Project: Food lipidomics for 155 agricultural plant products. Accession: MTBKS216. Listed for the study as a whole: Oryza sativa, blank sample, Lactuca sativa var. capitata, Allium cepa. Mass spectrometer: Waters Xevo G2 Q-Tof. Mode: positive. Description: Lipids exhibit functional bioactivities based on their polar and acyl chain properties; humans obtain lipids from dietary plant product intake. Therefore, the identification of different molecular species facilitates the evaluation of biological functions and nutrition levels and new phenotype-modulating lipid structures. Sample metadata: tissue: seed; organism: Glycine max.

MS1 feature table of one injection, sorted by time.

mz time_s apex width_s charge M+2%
139.0507 781 1.3e3 4 - -
715.4929 781 1.2e3 3 - -
195.1020 781 7.5e2 8 - -
170.1292 781 1.6e3 8 - -
251.1806 781 8.5e2 2 - -
213.1132 781 8.1e2 4 - -
211.0947 781 9.7e2 4 - -
197.1177 781 8.4e2 10 - -
232.1620 781 6.9e2 3 - -
297.1620 781 6.0e2 2 - -
712.4936 781 5.5e2 4 - -
213.1479 782 5.9e2 1 - -
169.0833 782 2.2e3 3 - -
283.1506 782 6.5e2 3 - -
271.1588 782 6.3e2 3 - -
225.1136 782 8.9e2 4 - -
715.5214 782 8.6e2 1 - -
251.1289 782 6.1e2 5 - -
171.1508 782 1.2e3 5 - -
269.1365 782 1.1e3 2 - -
244.1588 782 1.0e3 2 - -
267.1150 782 7.1e2 3 - -
201.1104 783 9.1e2 1 - -
185.1208 783 8.6e2 3 - -
201.1147 783 6.5e2 3 - -
267.1482 783 5.4e2 2 - -
251.1905 783 6.8e2 2 - -
255.1264 783 6.4e2 3 - -
229.1416 783 9.0e2 3 - -
134.1142 783 8.0e2 1 - -
195.1104 783 7.9e2 1 - -
141.0920 784 8.6e2 6 - -
156.0748 784 8.2e2 2 - -
262.1661 784 6.2e2 1 - -
391.2860 784 1.0e3 10 - -
113.0601 784 6.0e2 2 - -
211.1359 784 1.5e3 3 - -
209.1179 784 8.9e2 5 - -
323.1750 784 5.8e2 2 - -
199.0981 785 7.8e2 2 - -
391.2784 785 6.5e2 4 - -
190.9568 785 1.6e3 5 - -
211.0968 785 8.1e2 11 - -
193.1345 785 8.1e2 3 - -
145.9835 785 5.3e2 2 - -
255.1581 785 8.4e2 8 - -
111.0808 785 5.3e2 6 - -
171.1024 786 8.1e2 7 - -
245.1387 786 7.1e2 4 - -
272.1514 786 6.2e2 3 - -
288.1742 786 6.7e2 3 - -
105.9580 786 6.2e2 3 - -
183.1070 786 9.7e2 4 - -
213.1091 786 9.2e2 3 - -
119.0896 786 6.7e2 5 - -
179.1063 786 5.7e2 2 - -
691.5044 786 5.3e2 2 - -
225.1127 786 1.1e3 6 - -
237.1797 786 7.1e2 2 - -
714.4960 787 1.5e3 3 - -
139.0496 787 1.4e3 4 - -
271.1491 787 1.0e3 1 - -
195.1013 787 1.0e3 5 - -
155.1070 787 9.9e2 2 - -
253.1455 787 8.6e2 3 - -
227.1278 787 2.3e3 20 - -
302.1956 787 5.3e2 3 - -
105.9545 787 7.1e2 10 - -
101.0605 787 6.9e2 4 - -
220.1555 787 5.9e2 2 - -
245.1344 787 7.5e2 1 - -
715.5078 787 6.6e2 3 - -
145.9852 787 6.5e2 4 - -
201.1147 788 9.8e2 11 - -
229.1466 788 9.1e2 5 - -
246.1710 788 8.2e2 6 - -
229.1058 788 6.0e2 2 - -
215.1281 788 9.1e2 8 - -
267.1490 788 7.1e2 1 - -
251.1803 788 8.3e2 7 - -
269.1383 788 7.7e2 8 - -
213.1501 788 6.8e2 3 - -
173.1157 788 5.5e2 2 - -
251.1867 789 8.5e2 7 - -
271.1521 789 7.2e2 4 - -
185.0830 789 6.8e2 9 - -
318.1903 789 5.7e2 5 - -
170.1292 789 1.6e3 6 - -
243.1200 789 7.0e2 8 - -
103.9565 789 1.8e3 19 - -
155.1037 789 1.1e3 2 - -
141.0921 789 7.1e2 7 - -
127.0759 789 6.8e2 2 - -
269.1351 789 7.2e2 3 - -
213.1451 789 5.8e2 3 - -
134.1156 790 1.1e3 3 - -
258.1392 790 1.1e3 2 - -
229.1417 790 1.1e3 4 - -
197.1201 790 7.7e2 6 - -
139.0762 790 7.5e2 8 - -
